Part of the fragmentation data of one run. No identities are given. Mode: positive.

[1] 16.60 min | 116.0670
mz <- c(72.082, 74.099)
height <- c(4, 100)

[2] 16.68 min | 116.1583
mz <- c(72.084, 74.099)
height <- c(5, 100)

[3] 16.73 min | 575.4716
mz <- c(59.066, 575.468, 575.478)
height <- c(19, 100, 79)

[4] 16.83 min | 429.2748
mz <- c(59.063, 117.114, 429.271, 429.277)
height <- c(23, 11, 72, 100)

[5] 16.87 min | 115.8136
mz <- c(72.082, 74.099)
height <- c(5, 100)

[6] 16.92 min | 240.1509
mz <- c(127.087, 133.084, 179.023, 180.023, 180.029, 180.032, 180.976, 180.993, 240.147, 240.152)
height <- c(41, 16, 25, 25, 33, 33, 25, 16, 58, 100)

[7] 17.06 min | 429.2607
mz <- c(59.061, 59.066, 345.982, 429.256, 429.262)
height <- c(18, 18, 18, 82, 100)

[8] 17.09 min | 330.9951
mz <- c(174.990, 176.986, 176.993, 252.992, 253.001, 254.994, 330.994)
height <- c(26, 44, 37, 57, 44, 44, 100)

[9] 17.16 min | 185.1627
mz <- c(84.080, 84.083, 142.978, 167.972, 185.161, 185.165)
height <- c(23, 38, 23, 15, 53, 100)

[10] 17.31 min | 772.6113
mz <- c(772.478, 772.525, 772.564, 772.580, 772.588, 772.607, 772.623, 772.639, 772.658, 773.004)
height <- c(21, 12, 16, 21, 29, 100, 79, 29, 25, 16)

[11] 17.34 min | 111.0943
mz <- c(68.047, 69.073, 70.065, 70.081, 82.947, 83.055, 83.063, 91.050, 111.093, 111.098)
height <- c(5, 11, 11, 5, 5, 11, 11, 5, 100, 50)

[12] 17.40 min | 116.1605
mz <- c(72.080, 74.099)
height <- c(4, 100)

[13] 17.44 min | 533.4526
mz <- c(329.205, 330.215, 516.400, 516.406, 516.416, 516.428, 533.445)
height <- c(20, 20, 50, 60, 80, 100, 95)

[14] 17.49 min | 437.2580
mz <- c(181.020, 377.131, 377.191, 379.191, 379.241, 437.253, 437.262)
height <- c(34, 22, 22, 22, 22, 55, 100)

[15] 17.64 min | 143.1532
mz <- c(57.045, 84.079, 84.083, 101.038, 101.107, 102.090, 143.150, 143.155)
height <- c(5, 19, 38, 9, 33, 9, 86, 100)

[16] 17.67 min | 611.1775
mz <- c(355.063, 356.065, 609.272, 611.184)
height <- c(10, 6, 6, 100)

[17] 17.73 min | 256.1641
mz <- c(127.080, 239.135, 239.148, 239.156, 256.161)
height <- c(10, 16, 100, 42, 42)

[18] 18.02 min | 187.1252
mz <- c(55.068, 88.018, 104.991, 128.089, 145.092, 145.097, 187.127)
height <- c(4, 8, 8, 8, 12, 12, 100)

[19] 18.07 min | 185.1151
mz <- c(81.043, 84.077, 126.087, 185.116)
height <- c(11, 11, 11, 100)

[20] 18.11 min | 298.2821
mz <- c(97.101, 164.147, 177.164, 248.245, 266.251, 266.258, 280.134, 280.221, 280.240, 298.284)
height <- c(10, 10, 10, 21, 16, 21, 5, 5, 5, 100)

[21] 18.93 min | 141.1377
mz <- c(82.068, 84.084, 95.084, 98.975, 99.053, 99.979, 100.073, 123.042, 141.139)
height <- c(11, 16, 11, 28, 11, 22, 11, 11, 100)

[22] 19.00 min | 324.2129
mz <- c(205.082, 238.934, 279.149, 279.154, 279.165, 282.148, 282.183, 289.197, 307.171, 324.215)
height <- c(10, 10, 15, 20, 15, 10, 10, 10, 10, 100)

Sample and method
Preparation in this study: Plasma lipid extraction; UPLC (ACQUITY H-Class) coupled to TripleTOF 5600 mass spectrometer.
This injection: run type: pooled QC
Dataset: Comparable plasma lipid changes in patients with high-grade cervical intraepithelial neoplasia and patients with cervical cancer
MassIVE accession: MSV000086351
